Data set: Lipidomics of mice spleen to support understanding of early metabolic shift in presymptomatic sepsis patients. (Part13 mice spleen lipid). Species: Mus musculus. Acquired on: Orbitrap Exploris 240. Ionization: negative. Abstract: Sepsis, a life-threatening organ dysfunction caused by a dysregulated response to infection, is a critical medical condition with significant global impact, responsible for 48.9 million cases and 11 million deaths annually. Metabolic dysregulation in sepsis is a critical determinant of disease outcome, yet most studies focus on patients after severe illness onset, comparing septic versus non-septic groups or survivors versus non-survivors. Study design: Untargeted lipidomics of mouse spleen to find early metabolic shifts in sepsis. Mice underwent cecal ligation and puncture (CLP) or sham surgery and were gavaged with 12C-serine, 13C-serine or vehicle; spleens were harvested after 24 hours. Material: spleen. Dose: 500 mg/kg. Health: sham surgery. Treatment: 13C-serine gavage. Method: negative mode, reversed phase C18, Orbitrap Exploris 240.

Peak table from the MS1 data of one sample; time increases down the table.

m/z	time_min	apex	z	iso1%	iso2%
851.511	10.53	2.4e5	-	-	-
1071.143	10.53	2.4e5	-	-	-
912.468	10.53	2.1e5	-	-	-
1094.442	10.53	2.0e5	1	64	-
954.457	10.53	1.8e5	1	56	-
1061.230	10.53	1.7e5	1	71	-
1043.173	10.53	1.2e5	-	-	-
904.520	10.53	1.2e5	-	-	-
1165.200	10.53	1.2e5	1	73	-
491.359	10.53	1.0e5	-	-	-
241.056	10.54	5.9e5	-	-	-
1164.123	10.54	5.7e5	1	91	-
225.025	10.54	4.8e5	-	-	-
1168.118	10.54	3.7e5	-	-	-
203.074	10.54	2.1e5	-	-	-
1137.146	10.54	1.7e5	-	-	-
365.884	10.54	1.6e5	-	-	-
1184.126	10.54	1.5e5	1	76	-
911.461	10.54	1.5e5	-	-	-
1027.441	10.54	1.5e5	-	-	-
1159.150	10.54	1.1e5	-	-	-
1086.250	10.54	1.1e5	1	100	-
1176.150	10.55	3.2e5	1	70	53
1137.246	10.55	3.0e5	-	-	-
953.126	10.55	1.9e5	1	56	-
1081.171	10.55	1.9e5	-	-	-
826.497	10.55	1.8e5	-	-	-
1101.462	10.55	1.2e5	-	-	-
1155.132	10.55	1.1e5	-	-	-
951.143	10.55	1.1e5	-	-	-
202.073	10.55	1.0e5	-	-	-
1141.084	10.56	2.7e5	-	-	-
1102.117	10.56	2.7e5	-	-	-
1070.144	10.56	1.9e5	-	-	-
1148.196	10.56	1.6e5	-	-	-
597.099	10.56	1.5e5	1	44	-
1072.143	10.56	1.5e5	-	-	-
1162.429	10.56	1.3e5	-	-	-
980.459	10.56	1.2e5	-	-	-
810.525	10.56	1.0e5	-	-	-
1111.106	10.57	5.7e5	1	35	-
1167.121	10.57	5.0e5	-	-	-
1067.220	10.57	1.9e5	-	-	-
1207.168	10.57	1.0e5	-	-	-
595.101	10.58	3.5e5	-	-	-
1026.171	10.58	3.4e5	-	-	-
1026.149	10.58	2.3e5	-	-	-
1102.212	10.58	2.1e5	-	-	-
1113.149	10.59	2.3e5	-	-	-
1142.084	10.60	4.7e5	-	-	-
1151.123	10.60	1.4e5	-	-	-
596.102	10.61	2.0e5	-	-	-
1129.108	10.62	3.3e5	-	-	-
860.541	10.62	1.7e5	1	51	-
922.512	10.62	1.2e5	1	65	-
641.106	10.62	1.0e5	-	-	-
840.612	10.64	2.6e5	1	61	-
1127.109	10.68	1.3e5	-	-	-
803.105	10.68	1.0e5	1	71	-
231.932	10.69	7.4e5	-	-	-
205.988	10.69	6.7e5	-	-	-
215.868	10.69	6.2e5	-	-	-
221.025	10.69	4.6e5	-	-	-
217.866	10.69	4.0e5	-	-	-
227.894	10.69	3.5e5	-	-	-
229.920	10.69	3.1e5	-	-	-
241.946	10.69	2.9e5	-	-	-
231.917	10.69	2.2e5	-	-	-
361.889	10.69	1.8e5	-	-	-
1147.087	10.69	1.6e5	-	-	-
313.968	10.69	1.4e5	-	-	-
1149.095	10.69	1.3e5	-	-	-
1007.122	10.69	1.2e5	-	-	-
1067.092	10.69	1.0e5	1	65	-
996.082	10.69	1.0e5	-	-	-
420.840	10.69	1.0e5	1	38	-
966.196	10.71	2.9e5	1	87	63
965.195	10.71	2.9e5	-	-	-
875.145	10.71	1.3e5	1	87	76
893.155	10.72	3.1e5	1	89	83
1148.090	10.73	1.3e5	-	-	-
1138.064	10.74	1.7e5	1	75	-
1136.065	10.74	1.2e5	1	96	-
988.046	10.89	1.6e5	1	73	52
866.627	10.89	1.3e5	-	-	-
986.048	10.89	1.3e5	1	62	-
996.077	10.89	1.0e5	-	-	-
832.567	10.90	1.7e5	1	43	-
977.152	10.91	1.4e5	1	78	69
743.139	10.93	1.9e5	1	75	59
261.892	10.94	2.5e5	-	-	-
878.514	10.94	9.8e4	1	58	-
810.527	10.95	3.0e5	1	46	14
872.497	10.95	1.7e5	1	50	23
940.484	10.95	1.0e5	1	53	-
308.908	10.97	1.3e5	-	-	-
856.606	10.98	4.7e5	1	58	-
210.950	11.00	5.7e5	-	-	-
953.121	11.01	1.8e5	1	77	82
252.997	11.01	1.1e5	-	-	-
881.505	11.01	1.1e5	-	-	-
219.845	11.02	8.0e5	-	-	-
221.842	11.02	5.7e5	-	-	-
504.135	11.02	1.8e5	-	-	-
1140.156	11.02	1.5e5	1	90	-
818.531	11.03	2.9e5	1	55	-
1071.167	11.03	2.5e5	1	90	98
512.166	11.03	1.5e5	-	-	-
204.974	11.03	1.1e5	-	-	-
271.921	11.03	1.0e5	-	-	-
299.002	11.04	2.9e5	-	-	-
880.501	11.04	2.1e5	-	-	-
341.049	11.05	2.7e5	-	-	-
948.488	11.05	1.2e5	-	-	-
263.889	11.06	1.8e5	-	-	-
842.528	11.08	1.6e5	1	62	-
229.874	11.09	1.7e5	-	-	-
1139.154	11.09	1.5e5	-	-	-
904.503	11.09	1.3e5	-	-	-
223.839	11.10	1.3e5	-	-	-
780.566	11.10	1.1e5	1	49	34
858.581	11.12	2.2e5	1	58	18
664.308	11.14	1.3e5	1	36	-
920.554	11.14	1.2e5	1	50	21
1025.162	11.18	5.5e5	1	98	96
255.822	11.18	2.3e5	-	-	-
1198.030	11.22	1.3e5	1	85	65
776.557	11.26	4.7e5	-	-	-
777.563	11.35	2.6e5	-	-	-
1073.167	11.36	9.8e4	-	-	-
996.077	11.40	4.7e5	1	84	-
978.018	11.40	3.1e5	1	68	65
743.139	11.41	5.7e5	-	-	-
976.019	11.41	1.8e5	1	72	-
1010.128	11.41	1.2e5	1	89	108
1006.105	11.41	1.0e5	-	-	-
949.157	11.42	1.2e5	1	85	77
987.049	11.43	6.3e5	-	-	-
977.152	11.44	5.9e5	1	89	69
998.075	11.44	4.5e5	1	63	-
744.139	11.44	3.9e5	-	-	-
745.137	11.44	3.3e5	1	48	-
981.015	11.44	1.1e5	1	68	35
752.559	11.54	5.3e5	1	51	16
816.612	11.54	1.4e5	1	50	16
840.612	11.55	2.9e5	1	53	-
299.866	11.59	1.2e5	-	-	-
700.528	11.71	7.8e5	1	43	-
792.554	11.75	2.9e5	1	57	21
1028.159	11.79	2.0e5	-	-	-
778.575	11.80	3.0e5	1	49	13
768.554	11.81	7.9e5	1	46	14
1029.158	11.82	1.3e5	1	46	27
1198.030	11.82	1.1e5	1	77	61
207.837	11.88	5.5e5	-	-	-
205.840	11.91	5.3e5	-	-	-
203.087	11.91	1.1e5	-	-	-
818.531	11.93	4.4e5	-	-	-
948.489	11.93	1.7e5	1	55	27
880.501	11.94	2.6e5	1	51	19
221.889	11.94	1.3e5	-	-	-
808.503	11.94	1.0e5	1	45	42
416.074	11.95	9.9e4	-	-	-
882.622	11.97	2.4e5	1	51	-
819.534	11.97	2.4e5	1	29	-
209.834	11.97	1.9e5	-	-	-
886.518	11.99	1.5e5	-	-	-
829.643	12.03	1.8e5	-	-	-
803.628	12.06	4.8e5	1	55	-
702.544	12.08	2.5e5	-	-	-
1029.193	12.08	2.3e5	-	-	-
966.195	12.08	2.0e5	-	-	-
726.544	12.08	1.6e5	1	45	-
816.612	12.08	1.1e5	1	64	-
776.559	12.09	7.6e5	1	53	-
1138.064	12.09	2.3e5	-	-	-
1104.085	12.09	1.4e5	-	-	-
1079.188	12.10	4.1e5	1	87	79
967.193	12.10	1.9e5	1	54	35
893.155	12.10	1.8e5	1	85	64
780.554	12.10	1.1e5	1	47	-
1110.120	12.10	9.8e4	1	100	-
1100.089	12.11	2.1e5	1	106	-
1127.169	12.11	2.0e5	1	102	93
965.195	12.11	2.0e5	-	-	-
1001.171	12.11	1.9e5	1	90	95
1091.061	12.11	1.3e5	-	-	-
703.547	12.11	1.2e5	-	-	-
1011.200	12.12	6.6e5	1	99	84
1028.191	12.12	2.4e5	-	-	-
1030.192	12.12	2.3e5	1	69	35
1136.065	12.12	1.8e5	1	93	-
1092.059	12.12	1.6e5	1	84	69
1139.064	12.12	1.6e5	1	93	49
1090.059	12.13	1.1e5	-	-	-
1083.189	12.15	1.2e5	-	-	-
874.578	12.15	1.2e5	-	-	-
239.949	12.17	3.7e5	-	-	-
352.853	12.17	2.3e5	-	-	-
231.932	12.17	1.9e5	-	-	-
303.939	12.17	1.6e5	-	-	-
241.946	12.17	1.3e5	-	-	-
305.936	12.17	1.2e5	-	-	-
205.988	12.17	1.1e5	-	-	-
227.894	12.17	1.0e5	-	-	-
239.903	12.17	9.9e4	-	-	-
1025.162	12.24	4.8e5	1	97	86
1198.029	12.27	1.0e5	-	-	-
1040.229	12.53	1.5e5	1	43	-
900.594	12.53	1.1e5	-	-	-
1034.097	12.54	3.5e5	-	-	-
726.544	12.54	3.2e5	1	49	26
1027.160	12.54	2.8e5	-	-	-
985.616	12.54	1.2e5	1	67	-
1096.106	12.54	1.1e5	1	74	70
923.646	12.55	2.2e5	1	54	-
1106.140	12.55	1.1e5	-	-	-
752.559	12.56	6.6e5	1	45	15
1070.206	12.56	1.0e5	1	34	-
1054.156	12.57	8.1e5	1	86	101
1036.096	12.57	6.4e5	1	69	65
1035.100	12.57	3.6e5	-	-	-
1025.161	12.57	3.0e5	1	97	-
1028.158	12.57	2.1e5	1	55	-
1064.188	12.57	1.9e5	1	85	83
1141.143	12.57	1.5e5	1	76	86
1007.234	12.57	1.5e5	1	83	92
1162.053	12.57	1.3e5	-	-	-
1139.153	12.58	1.3e5	1	108	-
778.574	12.65	1.8e5	1	51	-
829.643	12.66	1.1e5	1	63	-
1062.065	12.68	1.4e5	-	-	-
1051.176	12.68	9.8e4	1	90	108
1100.089	12.75	8.4e5	1	94	-
1092.058	12.75	6.3e5	1	79	62
1090.060	12.75	4.5e5	-	-	-
1110.117	12.75	3.1e5	1	101	82
352.853	12.75	2.2e5	-	-	-
1096.053	12.75	1.5e5	1	55	-
228.846	12.75	1.1e5	-	-	-
205.988	12.75	1.0e5	-	-	-
420.841	12.75	1.0e5	1	39	-
1001.171	12.78	6.5e5	1	95	-
1028.191	12.79	4.9e5	1	102	86
893.155	12.79	2.2e5	-	-	-
862.557	12.79	2.1e5	-	-	-
502.859	12.79	1.2e5	-	-	-
1024.177	12.79	1.2e5	-	-	-
1091.060	12.80	3.8e5	-	-	-
924.528	12.80	1.3e5	-	-	-
220.814	12.80	1.2e5	-	-	-
1095.055	12.81	2.4e5	-	-	-
219.892	12.81	1.7e5	-	-	-
201.802	12.81	1.1e5	-	-	-
797.579	12.81	1.0e5	-	-	-
863.561	12.82	1.1e5	1	39	-
570.846	12.83	1.2e5	-	-	-
257.819	12.86	2.2e5	-	-	-
242.898	12.87	1.2e5	-	-	-
218.817	12.89	9.9e4	-	-	-
610.541	12.93	2.6e5	1	45	18
1114.127	13.02	1.2e5	-	-	-
1092.058	13.03	7.7e5	1	76	63
1090.060	13.03	5.7e5	1	87	-
1110.117	13.04	3.4e5	1	102	93
879.143	13.04	2.3e5	1	47	14
1037.196	13.04	1.2e5	-	-	-
1136.067	13.04	9.9e4	1	70	-
803.105	13.06	1.7e5	-	-	-
1057.092	13.06	1.5e5	1	62	54
1150.021	13.06	1.4e5	-	-	-
1055.092	13.06	1.3e5	1	84	-
1127.170	13.06	1.2e5	1	82	46
1039.196	13.06	1.1e5	-	-	-
1001.171	13.07	7.6e5	1	95	-
858.622	13.07	2.3e5	-	-	-
1160.053	13.07	1.7e5	1	99	-
294.885	13.07	1.2e5	-	-	-
1138.065	13.07	1.2e5	1	89	62
1162.051	13.08	2.9e5	1	60	46
1152.020	13.08	2.8e5	1	62	61
1088.158	13.08	2.4e5	-	-	-
728.559	13.08	2.1e5	1	44	-
1151.022	13.08	1.7e5	-	-	-
718.539	13.08	1.6e5	1	42	-
1024.178	13.08	1.4e5	-	-	-
1090.155	13.09	1.4e5	-	-	-
804.106	13.09	1.4e5	-	-	-
1252.101	13.10	1.1e5	1	83	63
493.242	13.11	3.5e5	1	27	-
502.138	13.11	2.8e5	-	-	-
492.109	13.11	2.3e5	1	29	87
754.338	13.11	1.4e5	1	36	-
297.869	13.11	1.3e5	-	-	-
339.200	13.12	2.8e5	-	-	-
1118.209	13.12	2.5e5	1	58	-
1178.196	13.12	1.6e5	1	101	-
1233.189	13.12	1.4e5	1	64	-
926.082	13.13	1.8e5	-	-	-
918.187	13.13	1.4e5	1	84	-
752.341	13.13	1.3e5	1	44	-
938.109	13.14	1.6e5	-	-	-
683.172	13.15	2.5e5	-	-	-
1193.157	13.16	7.2e5	-	-	-
1238.142	13.16	3.9e5	1	96	-
776.559	13.16	3.5e5	-	-	-
954.124	13.18	4.0e5	1	93	-
1220.216	13.18	2.7e5	1	104	-
1065.135	13.18	2.6e5	-	-	-
790.596	13.18	1.8e5	-	-	-
201.071	13.19	7.7e5	-	-	-
1216.102	13.19	6.9e5	1	78	86
203.074	13.19	6.6e5	-	-	-
1153.188	13.19	5.9e5	-	-	-
1240.140	13.19	5.9e5	1	59	53
1203.132	13.19	5.1e5	-	-	-
1205.135	13.19	4.4e5	-	-	-
1230.205	13.19	4.1e5	-	-	-
227.492	13.19	4.0e5	-	-	-
953.122	13.19	4.0e5	-	-	-
1212.263	13.19	3.9e5	-	-	-
1124.273	13.19	3.6e5	-	-	-
1229.205	13.19	3.2e5	-	-	-
800.625	13.20	7.4e5	1	50	-
1194.156	13.20	4.2e5	1	68	-
936.110	13.20	4.2e5	1	82	-
1151.187	13.20	3.9e5	1	71	-
752.559	13.20	3.6e5	-	-	-
288.936	13.20	3.4e5	-	-	-
1183.202	13.20	3.2e5	-	-	-
983.115	13.20	2.9e5	-	-	-
859.624	13.20	2.7e5	-	-	-
1213.250	13.20	2.6e5	-	-	-
1227.145	13.20	2.6e5	-	-	-
942.498	13.20	2.6e5	-	-	-
1155.190	13.21	5.0e5	-	-	-
1145.159	13.21	2.9e5	-	-	-
922.150	13.21	2.6e5	-	-	-
1010.485	13.21	2.5e5	-	-	-
921.149	13.21	2.3e5	-	-	-
1063.136	13.22	6.5e5	1	59	-
1062.140	13.22	5.3e5	-	-	-
1061.138	13.22	4.1e5	-	-	-
1204.132	13.22	3.4e5	-	-	-
636.556	13.22	2.5e5	-	-	-
1087.219	13.23	3.2e5	-	-	-
991.204	13.24	3.5e5	1	83	86
1002.101	13.24	2.5e5	-	-	-
1001.103	13.24	2.0e5	-	-	-
772.576	13.24	1.1e5	-	-	-
662.573	13.25	4.3e5	1	35	-
1381.857	13.25	3.8e5	1	84	-
764.559	13.25	2.1e5	1	50	-
1012.131	13.25	1.7e5	-	-	-
652.543	13.25	1.4e5	-	-	-
653.547	13.25	1.3e5	-	-	-
1088.127	13.26	5.6e5	1	55	-
843.661	13.26	3.9e5	1	70	-
1201.121	13.26	2.3e5	1	106	-
1211.157	13.26	1.8e5	1	117	-
846.561	13.26	1.5e5	1	56	-
421.226	13.26	1.1e5	-	-	-
778.575	13.27	8.4e5	1	60	16
1291.169	13.27	5.1e5	-	-	-
493.242	13.27	3.5e5	-	-	-
256.955	13.27	2.0e5	-	-	-
1355.841	13.27	1.5e5	1	75	-
1221.186	13.27	1.3e5	-	-	-
911.649	13.27	1.3e5	-	-	-
995.077	13.27	1.0e5	-	-	-
1161.217	13.28	5.4e5	1	109	97
817.644	13.28	4.4e5	1	36	-
794.570	13.28	3.2e5	1	48	-
857.675	13.28	3.1e5	1	71	23
820.585	13.28	2.7e5	1	64	-
1222.184	13.28	2.4e5	1	72	-
1160.055	13.28	2.0e5	-	-	-
1234.175	13.28	1.6e5	-	-	-
512.166	13.28	1.3e5	-	-	-
885.634	13.28	1.0e5	-	-	-
950.165	13.30	2.0e5	1	85	-
607.328	13.30	1.5e5	-	-	-
1057.225	13.30	1.4e5	-	-	-
770.570	13.31	5.0e5	1	51	-
1006.167	13.31	3.8e5	-	-	-
1032.192	13.31	3.2e5	-	-	-
920.643	13.31	3.1e5	1	72	-
1024.178	13.31	3.0e5	-	-	-
1084.188	13.31	2.9e5	-	-	-
972.190	13.31	1.9e5	-	-	-
1034.186	13.31	1.5e5	-	-	-
1040.209	13.31	1.2e5	-	-	-
842.628	13.32	4.7e5	1	46	63
869.647	13.32	2.7e5	1	61	-
949.163	13.32	1.9e5	-	-	-
1041.202	13.32	1.4e5	-	-	-
504.135	13.32	1.4e5	-	-	-
805.592	13.32	1.3e5	-	-	-
371.900	13.32	1.1e5	-	-	-
838.557	13.32	9.9e4	-	-	-
